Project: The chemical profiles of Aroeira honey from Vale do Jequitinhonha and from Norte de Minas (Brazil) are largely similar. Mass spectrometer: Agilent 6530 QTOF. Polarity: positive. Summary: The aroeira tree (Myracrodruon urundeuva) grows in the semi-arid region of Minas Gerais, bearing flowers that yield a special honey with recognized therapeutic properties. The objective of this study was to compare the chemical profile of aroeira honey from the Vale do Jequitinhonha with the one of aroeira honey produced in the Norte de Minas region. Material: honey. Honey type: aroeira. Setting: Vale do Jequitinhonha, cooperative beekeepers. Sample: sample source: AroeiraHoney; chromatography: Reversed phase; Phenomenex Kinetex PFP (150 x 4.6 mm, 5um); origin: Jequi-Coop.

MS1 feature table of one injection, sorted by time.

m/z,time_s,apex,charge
175.920,314,1.4e3,-
154.974,314,1.1e3,-
125.024,314,9.8e2,-
193.929,315,1.7e3,-
127.074,316,1.3e3,-
120.907,316,1.1e3,-
106.972,316,9.8e2,-
219.047,316,9.7e2,-
279.160,317,1.4e3,-
309.125,317,1.2e3,-
114.970,317,9.8e2,-
150.092,317,1.6e3,-
150.113,317,1.1e3,-
137.964,318,1.4e3,-
136.075,318,1.5e3,-
296.116,318,1.4e3,-
161.062,318,1.3e3,-
158.061,318,1.3e3,-
122.053,318,1.0e3,-
149.062,319,1.6e3,-
414.270,319,1.1e3,-
125.024,319,1.0e3,-
216.123,319,9.9e2,-
175.087,319,1.2e3,-
130.065,319,1.2e3,-
218.930,319,9.7e2,-
110.071,320,1.9e3,-
276.194,320,1.0e3,-
265.024,320,1.6e3,-
248.148,320,1.1e3,-
174.991,321,1.1e3,-
167.035,322,1.1e3,-
102.943,322,1.1e3,-
241.156,323,2.7e3,-
124.963,323,1.0e3,-
193.930,324,1.7e3,-
148.039,324,1.6e3,-
126.968,324,1.4e3,-
214.143,324,1.3e3,-
141.004,325,1.5e3,-
207.034,325,1.1e3,-
194.118,325,1.7e3,-
142.123,325,1.3e3,-
237.088,326,4.0e3,1
118.066,326,1.7e3,-
316.994,326,1.3e3,-
382.152,326,1.0e3,-
219.077,326,1.3e3,-
297.243,326,1.1e3,-
182.996,327,2.5e3,-
128.050,327,2.0e3,-
154.975,327,1.2e3,-
259.071,327,1.1e3,-
255.269,327,1.1e3,-
365.106,328,1.5e3,-
308.114,328,1.4e3,-
438.201,329,1.0e3,-
279.160,329,1.2e3,-
236.149,329,1.1e3,-
353.306,329,1.0e3,-
105.071,330,1.1e3,-
303.147,330,1.0e3,-
299.114,331,1.6e3,-
297.240,331,1.3e3,-
175.089,331,1.0e3,-
456.209,332,2.1e3,1
394.206,332,1.1e3,-
203.081,333,1.1e3,-
198.931,333,9.7e2,-
134.943,333,1.2e3,-
263.103,333,1.0e3,-
365.133,334,1.1e3,-
254.994,334,1.0e3,-
140.957,334,1.8e3,-
105.034,334,1.1e3,-
149.056,335,1.6e3,-
221.091,335,1.1e3,-
320.124,335,1.5e3,-
207.032,336,1.4e3,-
109.946,336,1.2e3,-
102.128,336,2.6e3,-
152.981,336,1.7e3,-
214.145,336,1.4e3,-
170.081,336,1.2e3,-
234.152,337,1.5e3,-
152.983,337,1.4e3,-
114.948,337,1.3e3,-
109.029,337,1.2e3,-
134.943,337,1.0e3,-
100.933,337,2.1e3,-
297.241,337,1.3e3,-
135.045,337,1.2e3,-
103.056,338,1.3e3,-
193.934,339,1.1e3,-
180.103,340,1.5e3,-
118.065,340,1.3e3,-
229.059,340,2.1e3,-
104.107,340,9.7e2,-
147.063,341,1.2e3,-
265.025,342,1.2e3,-
126.952,342,9.9e2,-
130.065,342,1.7e3,-
320.115,342,1.6e3,1
315.155,342,1.1e3,-
231.077,343,2.4e3,-
112.956,343,1.7e3,-
378.178,343,1.2e3,-
445.797,343,1.1e3,-
170.996,343,1.1e3,-
157.077,343,1.1e3,-
126.965,343,9.9e2,-
478.390,344,3.3e3,1
234.156,344,1.6e3,-
292.176,344,1.2e3,-
366.265,345,1.9e3,1
152.056,345,9.6e2,-
140.956,346,1.8e3,-
365.107,347,1.4e3,-
441.802,347,1.1e3,-
233.192,348,1.1e3,-
299.115,348,1.9e3,-
176.092,349,3.1e3,-
141.961,349,1.2e3,-
132.103,349,9.6e2,-
382.147,349,1.2e3,-
140.071,350,4.1e3,-
290.114,350,1.4e3,-
252.171,353,1.7e3,-
130.124,353,1.3e3,-
272.147,353,1.0e3,-
329.173,353,1.5e3,-
322.130,354,2.3e3,-
214.144,354,2.8e3,-
170.997,354,1.7e3,-
339.156,354,1.6e3,-
141.958,354,1.4e3,-
364.200,354,1.2e3,-
193.930,354,1.2e3,-
543.184,355,2.4e3,-
120.080,355,1.7e3,-
279.162,355,1.2e3,-
399.142,355,1.2e3,-
393.297,355,1.1e3,-
265.027,355,1.3e3,-
180.039,356,1.2e3,-
160.076,356,3.0e3,-
240.943,356,2.7e3,-
351.121,357,1.3e3,-
135.046,357,1.3e3,-
246.086,357,1.1e3,-
130.065,357,9.7e2,-
383.147,357,2.6e3,1
243.940,357,9.6e2,-
224.129,358,3.2e3,-
165.054,358,1.7e3,-
193.931,358,1.2e3,-
236.149,358,9.8e2,-
315.158,358,1.3e3,-
279.158,358,1.1e3,-
104.107,359,1.0e3,-
393.298,360,9.7e2,-
162.111,360,9.6e2,-
141.002,360,1.8e3,-
161.061,360,1.5e3,-
149.061,360,1.4e3,-
219.049,360,1.0e3,-
273.186,360,9.8e2,-
234.158,361,3.4e3,1
190.143,361,1.8e3,-
130.123,361,1.5e3,-
180.975,361,1.1e3,-
338.124,361,9.8e2,-
156.926,361,9.5e2,-
244.942,362,2.3e3,-
413.220,362,1.2e3,-
391.285,362,1.5e3,-
137.964,362,1.4e3,-
111.045,362,1.1e3,-
140.954,363,1.4e3,-
316.994,363,9.7e2,-
265.024,364,1.4e3,-
149.055,364,1.4e3,-
108.081,364,1.1e3,-
272.145,364,9.6e2,-
127.041,365,1.2e3,-
279.158,365,1.2e3,-
382.149,366,1.3e3,-
158.060,366,1.1e3,-
511.193,366,1.4e3,-
360.166,366,1.2e3,-
126.950,366,1.0e3,-
167.033,367,1.2e3,-
393.295,368,1.2e3,-
180.102,368,2.5e3,-
175.920,369,1.2e3,-
194.118,369,3.0e3,-
490.194,369,2.7e3,1
282.119,369,1.5e3,-
141.957,369,1.1e3,-
445.799,369,1.1e3,-
252.171,370,1.1e3,-
150.078,370,1.3e3,-
142.950,370,1.0e3,-
136.062,371,1.2e3,-
166.960,371,1.3e3,-
173.072,372,4.1e3,-
126.968,372,1.3e3,-
393.301,372,9.8e2,-
297.241,372,1.4e3,-
441.803,372,1.3e3,-
121.030,373,2.6e3,-
135.044,373,1.8e3,-
413.222,373,1.5e3,-
394.208,373,1.5e3,1
107.051,373,1.2e3,-
352.198,373,1.1e3,-
234.156,373,2.4e3,-
244.097,373,1.8e3,-
135.046,373,1.4e3,-
134.942,373,1.0e3,-
255.269,373,1.0e3,-
116.932,374,1.5e3,-
140.955,374,1.4e3,-
166.087,375,1.9e3,-
274.109,375,1.8e3,-
248.150,375,1.5e3,-
152.982,375,1.5e3,-
122.055,375,1.0e3,-
246.113,375,3.5e3,-
220.099,375,2.6e3,-
174.091,375,1.6e3,-
102.943,375,1.3e3,-
280.120,375,1.2e3,-
247.118,375,1.2e3,-
279.161,376,1.0e3,-
132.081,376,4.2e3,-
142.065,376,1.1e3,-
329.173,377,2.4e3,-
143.072,377,1.8e3,-
282.135,377,1.4e3,-
106.972,377,1.0e3,-
136.076,377,1.0e3,-
198.929,377,9.8e2,-
117.059,377,9.6e2,-
391.286,377,1.2e3,-
323.124,378,1.9e3,-
131.071,378,1.4e3,-
115.056,378,1.2e3,-
501.156,378,1.2e3,-
162.133,378,1.2e3,-
129.102,378,1.1e3,-
140.958,379,1.4e3,-
134.941,379,1.1e3,-
122.969,380,1.5e3,-
196.131,382,2.7e3,1
128.950,382,2.6e3,-
409.198,382,2.7e3,1
311.075,384,1.5e3,-
105.034,384,1.1e3,-
161.062,384,1.0e3,-
122.967,384,1.2e3,-
193.930,386,1.3e3,-
114.128,386,1.1e3,-
153.138,386,9.8e2,-
414.270,386,9.5e2,-
122.097,386,2.7e3,-
251.168,387,1.1e3,-
223.065,388,1.0e3,-
232.155,389,3.5e3,-
178.121,389,2.0e3,-
297.241,389,1.2e3,-
100.957,390,1.8e3,-
133.085,390,1.5e3,-
652.245,390,2.9e3,1
202.087,390,1.2e3,-
153.136,390,1.1e3,-
255.268,390,1.1e3,-
174.093,391,1.0e3,-
424.044,391,1.0e3,-
293.181,391,9.6e2,-
217.106,392,1.8e3,-
162.131,392,1.7e3,-
218.082,392,1.5e3,-
232.098,392,1.4e3,-
388.080,392,1.4e3,-
145.050,392,1.2e3,-
196.130,392,9.9e2,-
283.138,392,3.4e3,-
179.090,392,2.3e3,-
144.080,392,2.1e3,-
143.059,392,1.6e3,-
220.097,392,1.5e3,-
404.062,392,1.4e3,-
360.162,392,1.2e3,-
190.086,392,1.1e3,-
721.216,392,1.0e3,-
208.097,393,4.4e3,1
283.136,393,3.5e3,-
276.054,393,2.3e3,-
412.093,393,1.8e3,1
753.152,393,1.1e3,-
218.114,393,1.1e3,-
202.144,393,1.1e3,-
248.151,393,1.0e3,-
382.145,393,1.0e3,-
333.109,393,9.8e2,-
402.065,393,2.5e3,-
709.190,393,2.0e3,1
150.092,393,1.7e3,-
140.958,393,1.4e3,-
247.116,393,1.4e3,-
234.150,393,1.2e3,-
265.024,393,1.1e3,-
112.040,393,1.0e3,-
448.087,393,9.6e2,-
464.063,394,2.4e3,-
418.036,394,2.3e3,1
109.029,394,2.2e3,-
342.204,394,2.0e3,1
152.980,394,1.1e3,-
112.957,394,1.1e3,-
250.106,394,1.1e3,-
280.118,394,1.9e3,-
166.963,394,1.2e3,-
122.970,394,1.1e3,-
313.137,395,4.4e3,-
162.091,395,3.5e3,-
244.098,395,1.7e3,-
274.108,395,1.7e3,-
127.039,395,2.9e3,-
731.171,395,1.6e3,-
204.102,395,1.5e3,-
331.148,395,1.4e3,-
260.081,395,1.3e3,-
222.113,395,1.2e3,-
501.159,396,3.5e3,1
266.132,396,1.4e3,-
855.270,396,1.3e3,-
268.119,396,1.2e3,-
108.079,396,1.0e3,-
699.232,396,2.8e3,1
405.174,396,2.4e3,-
320.111,396,1.4e3,-
470.166,396,1.3e3,-
529.153,397,2.6e3,-
694.222,397,2.3e3,-
382.059,397,2.3e3,-
515.187,397,2.1e3,-
470.171,397,2.1e3,-
387.163,397,1.5e3,-
310.076,397,1.4e3,-
196.132,397,1.2e3,-
677.241,397,1.0e3,-
730.171,397,9.8e2,-
148.076,397,4.3e3,-
312.182,397,1.8e3,-
715.198,397,1.6e3,-
544.111,397,1.4e3,-
375.125,397,1.3e3,-
540.201,397,1.3e3,-
679.229,397,1.3e3,-
1104.246,397,1.2e3,-
266.012,397,1.2e3,-
517.179,397,1.1e3,-
734.191,397,1.0e3,-
228.101,397,1.0e3,-
499.165,397,1.0e3,-
540.162,397,1.0e3,-
520.204,398,3.7e3,-
302.011,398,3.3e3,-
518.213,398,2.8e3,1
528.146,398,2.7e3,-
353.134,398,2.7e3,-
385.086,398,2.4e3,1
701.213,398,2.3e3,-
547.140,398,1.9e3,-
391.095,398,1.9e3,-
539.160,398,1.5e3,-
407.066,398,1.4e3,-
292.026,398,1.3e3,1
491.262,398,1.3e3,-
723.192,398,1.3e3,-
421.064,398,1.3e3,-
230.080,398,1.3e3,-
101.039,398,1.2e3,-
234.062,398,1.2e3,-
542.184,398,1.1e3,-
373.108,398,1.1e3,-
752.149,398,1.0e3,-
282.179,398,9.6e2,-
188.068,398,3.7e3,-
255.983,398,3.0e3,1
553.147,398,1.8e3,-
368.095,398,1.7e3,-
117.058,398,1.6e3,-
554.151,398,1.5e3,1
556.172,398,1.5e3,1
569.123,398,1.4e3,-
454.169,398,1.2e3,1
572.141,398,1.2e3,-
